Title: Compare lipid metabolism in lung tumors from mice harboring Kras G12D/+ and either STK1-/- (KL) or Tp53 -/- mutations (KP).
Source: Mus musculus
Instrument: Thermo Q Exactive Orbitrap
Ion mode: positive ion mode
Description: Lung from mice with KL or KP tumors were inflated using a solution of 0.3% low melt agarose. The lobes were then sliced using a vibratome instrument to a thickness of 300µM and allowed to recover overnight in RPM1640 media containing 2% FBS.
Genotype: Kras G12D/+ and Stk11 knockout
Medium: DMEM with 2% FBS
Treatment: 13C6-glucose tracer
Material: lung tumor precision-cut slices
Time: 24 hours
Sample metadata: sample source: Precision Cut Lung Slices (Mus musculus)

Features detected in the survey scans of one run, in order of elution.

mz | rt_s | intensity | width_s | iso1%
415.320 | 398 | 9.7e5 | 6 | 23
444.299 | 399 | 3.2e6 | 5 | 18
532.351 | 399 | 2.9e6 | 5 | 26
449.254 | 399 | 1.3e6 | 5 | 24
488.325 | 399 | 4.5e6 | 5 | 23
364.342 | 399 | 4.2e6 | 5 | 22
347.315 | 399 | 3.7e6 | 5 | 20
452.394 | 399 | 3.7e6 | 5 | 22
408.368 | 399 | 3.7e6 | 5 | 20
590.426 | 399 | 1.1e6 | 6 | 36
493.281 | 399 | 1.0e6 | 5 | -
457.350 | 399 | 8.8e5 | 4 | 23
339.289 | 400 | 2.6e6 | 6 | 25
391.341 | 400 | 1.7e6 | 5 | 23
386.326 | 400 | 1.4e6 | 6 | 20
500.276 | 401 | 3.4e6 | 5 | 25
581.308 | 401 | 9.9e5 | 5 | 34
487.356 | 401 | 3.0e6 | 5 | 27
482.324 | 402 | 3.9e6 | 6 | 25
410.347 | 402 | 3.0e6 | 5 | 18
507.367 | 402 | 1.0e6 | 5 | 44
509.374 | 402 | 9.0e5 | 5 | 34
524.298 | 403 | 2.6e6 | 6 | 27
546.400 | 403 | 1.3e6 | 6 | 29
573.350 | 403 | 4.3e6 | 5 | 27
403.232 | 403 | 2.8e6 | 5 | 23
570.340 | 403 | 1.5e6 | 6 | 36
519.316 | 403 | 1.0e6 | 8 | 21
532.280 | 403 | 8.9e5 | 7 | -
372.347 | 404 | 1.6e6 | 6 | 23
329.159 | 404 | 1.3e6 | 5 | 15
442.352 | 404 | 1.3e6 | 6 | -
678.474 | 405 | 9.5e6 | 6 | -
684.494 | 405 | 9.4e6 | 5 | -
685.497 | 405 | 8.9e6 | 5 | -
686.500 | 405 | 8.1e6 | 6 | -
676.467 | 405 | 8.0e6 | 6 | -
673.457 | 405 | 6.0e6 | 6 | -
687.504 | 405 | 5.9e6 | 6 | -
672.454 | 405 | 3.9e6 | 6 | -
691.425 | 405 | 1.9e6 | 6 | 50
692.520 | 405 | 1.2e6 | 5 | 21
695.439 | 405 | 1.1e6 | 6 | -
397.331 | 405 | 9.4e5 | 13 | 29
675.464 | 405 | 8.4e6 | 5 | -
674.461 | 405 | 6.5e6 | 5 | -
688.507 | 405 | 6.2e6 | 6 | 52
701.459 | 405 | 2.9e6 | 6 | 63
705.472 | 405 | 2.4e6 | 6 | -
700.455 | 405 | 1.9e6 | 6 | -
707.479 | 405 | 1.9e6 | 6 | -
706.476 | 405 | 1.9e6 | 6 | -
708.482 | 405 | 1.7e6 | 6 | 70
698.449 | 405 | 1.6e6 | 6 | -
694.435 | 405 | 8.9e5 | 6 | -
688.415 | 406 | 2.4e6 | 6 | 35
699.452 | 406 | 2.3e6 | 6 | -
697.445 | 406 | 1.6e6 | 6 | -
696.442 | 406 | 1.3e6 | 6 | -
452.277 | 407 | 5.2e6 | 6 | 23
349.294 | 407 | 1.4e6 | 6 | 22
366.321 | 407 | 1.2e6 | 5 | 21
502.373 | 408 | 1.1e6 | 6 | 26
511.303 | 409 | 2.5e6 | 5 | 26
493.293 | 409 | 2.4e6 | 5 | -
475.282 | 409 | 1.0e6 | 5 | 33
533.285 | 409 | 1.1e6 | 5 | 23
622.408 | 409 | 9.6e5 | 10 | 37
559.324 | 410 | 1.6e6 | 5 | 27
545.333 | 410 | 1.1e6 | 6 | 22
324.289 | 410 | 8.7e5 | 13 | -
542.322 | 410 | 7.0e6 | 6 | 26
332.321 | 410 | 1.2e6 | 6 | 22
600.468 | 411 | 1.1e6 | 5 | 34
472.342 | 411 | 9.3e5 | 6 | 32
547.349 | 412 | 7.2e6 | 6 | 27
571.349 | 412 | 3.3e6 | 5 | 26
313.321 | 412 | 2.8e6 | 13 | 18
448.342 | 412 | 5.4e6 | 6 | 29
566.322 | 412 | 5.0e6 | 6 | 28
454.329 | 412 | 4.7e6 | 5 | 22
590.321 | 412 | 3.3e6 | 6 | 32
574.339 | 412 | 2.5e6 | 5 | 31
398.326 | 412 | 1.4e6 | 7 | 19
592.350 | 412 | 1.1e6 | 5 | 28
509.337 | 413 | 2.2e6 | 5 | 23
305.268 | 413 | 1.9e6 | 5 | 16
504.306 | 413 | 1.7e6 | 5 | 23
485.334 | 414 | 1.8e6 | 6 | 22
484.363 | 414 | 9.2e5 | 6 | 32
517.330 | 415 | 3.2e6 | 6 | 25
695.460 | 415 | 1.6e6 | 5 | 40
556.442 | 415 | 1.5e6 | 5 | 30
284.295 | 415 | 9.1e5 | 7 | 18
478.293 | 416 | 5.4e6 | 5 | 24
505.302 | 417 | 1.6e6 | 6 | 26
548.275 | 417 | 1.2e6 | 4 | 34
382.262 | 417 | 9.1e5 | 5 | 18
508.340 | 417 | 8.9e5 | 7 | -
348.274 | 417 | 2.2e6 | 5 | 17
524.275 | 417 | 1.9e6 | 5 | 25
529.303 | 417 | 1.5e6 | 6 | 23
410.266 | 417 | 1.2e6 | 9 | 20
445.308 | 418 | 5.1e6 | 5 | 20
311.294 | 418 | 2.3e6 | 6 | 23
417.336 | 419 | 8.6e5 | 5 | 25
512.416 | 420 | 1.9e6 | 5 | 28
332.320 | 420 | 1.5e6 | 5 | -
471.379 | 420 | 9.6e5 | 5 | 27
486.324 | 420 | 3.2e6 | 5 | 27
504.334 | 420 | 3.0e6 | 5 | 23
545.333 | 420 | 1.5e6 | 6 | -
468.313 | 421 | 1.4e6 | 4 | 25
261.242 | 421 | 1.1e6 | 5 | -
593.331 | 421 | 1.0e6 | 6 | 34
326.378 | 421 | 8.1e6 | 8 | 23
571.349 | 421 | 8.0e6 | 5 | 26
582.295 | 421 | 8.9e5 | 6 | 30
558.295 | 422 | 1.0e6 | 6 | 35
569.333 | 423 | 1.1e6 | 6 | 22
415.320 | 424 | 1.3e6 | 5 | 34
709.515 | 424 | 2.1e6 | 8 | 49
707.509 | 424 | 1.9e6 | 8 | 65
350.305 | 424 | 1.5e6 | 9 | -
390.297 | 424 | 1.2e6 | 5 | 18
697.475 | 424 | 1.1e6 | 6 | 40
713.529 | 424 | 1.0e6 | 8 | -
716.539 | 424 | 9.2e5 | 9 | 62
368.316 | 425 | 4.7e6 | 8 | 23
468.389 | 425 | 2.5e6 | 5 | 26
705.502 | 425 | 1.5e6 | 5 | 73
694.465 | 425 | 1.2e6 | 5 | 31
714.532 | 425 | 9.3e5 | 8 | -
356.315 | 425 | 9.1e5 | 5 | 19
548.274 | 425 | 2.2e6 | 7 | 34
570.355 | 426 | 1.9e6 | 6 | 32
481.302 | 426 | 1.5e6 | 5 | 19
408.368 | 426 | 1.2e6 | 6 | 30
405.263 | 426 | 9.7e5 | 6 | 31
529.302 | 427 | 3.6e6 | 5 | 26
524.274 | 427 | 2.3e6 | 8 | 27
422.324 | 427 | 1.8e6 | 7 | 24
410.375 | 427 | 1.7e6 | 5 | 21
412.382 | 427 | 1.4e6 | 6 | 29
414.389 | 427 | 9.9e5 | 5 | 19
505.302 | 427 | 5.0e6 | 5 | 23
511.390 | 427 | 3.5e6 | 6 | 36
509.383 | 427 | 3.3e6 | 6 | -
513.396 | 427 | 2.5e6 | 5 | 19
507.376 | 427 | 2.4e6 | 6 | -
534.295 | 427 | 1.9e6 | 9 | -
508.339 | 427 | 1.6e6 | 8 | 31
505.369 | 427 | 1.5e6 | 6 | -
508.379 | 428 | 2.0e6 | 6 | -
510.386 | 428 | 2.0e6 | 6 | -
506.373 | 428 | 1.7e6 | 6 | -
515.403 | 428 | 1.1e6 | 5 | -
504.365 | 428 | 1.1e6 | 6 | -
638.402 | 429 | 1.5e6 | 7 | 35
555.388 | 429 | 1.2e6 | 8 | 28
478.329 | 429 | 1.2e6 | 5 | -
424.363 | 430 | 2.7e6 | 5 | 22
520.328 | 430 | 9.2e5 | 8 | -
665.498 | 431 | 1.6e6 | 5 | 53
655.465 | 431 | 1.2e6 | 5 | 39
669.511 | 432 | 1.3e6 | 6 | 65
546.355 | 432 | 2.9e6 | 6 | 32
528.308 | 432 | 1.6e6 | 5 | 26
663.491 | 432 | 1.2e6 | 5 | 63
313.273 | 433 | 2.6e6 | 7 | 18
622.407 | 433 | 1.8e6 | 8 | -
289.323 | 434 | 2.5e6 | 7 | 19
457.302 | 434 | 2.4e6 | 5 | 21
476.274 | 434 | 1.3e6 | 5 | 21
282.279 | 434 | 8.3e6 | 6 | 20
307.333 | 434 | 2.7e6 | 7 | 21
676.417 | 434 | 9.2e5 | 6 | 29
300.289 | 435 | 7.8e6 | 6 | 20
373.211 | 435 | 1.9e6 | 5 | 26
634.369 | 435 | 1.7e6 | 5 | 32
583.370 | 435 | 1.0e6 | 5 | 31
367.203 | 435 | 8.8e5 | 5 | 25
367.194 | 435 | 8.7e5 | 5 | 22
399.358 | 435 | 9.5e6 | 4 | 24
329.247 | 435 | 5.7e6 | 5 | 23
648.384 | 435 | 2.0e6 | 5 | 33
421.340 | 435 | 1.8e6 | 4 | 30
597.386 | 436 | 2.2e6 | 5 | 26
402.357 | 436 | 1.9e6 | 5 | 22
380.337 | 436 | 1.9e6 | 5 | -
341.305 | 436 | 9.9e5 | 8 | 23
336.326 | 436 | 3.5e6 | 8 | 22
363.310 | 436 | 1.9e6 | 4 | 22
258.279 | 436 | 1.1e6 | 6 | 18
592.337 | 436 | 9.2e5 | 3 | 34
417.336 | 436 | 8.9e5 | 6 | 34
570.355 | 437 | 6.2e6 | 4 | 31
583.324 | 437 | 3.9e6 | 4 | 27
586.334 | 437 | 1.9e6 | 5 | 30
601.334 | 437 | 1.7e6 | 4 | 35
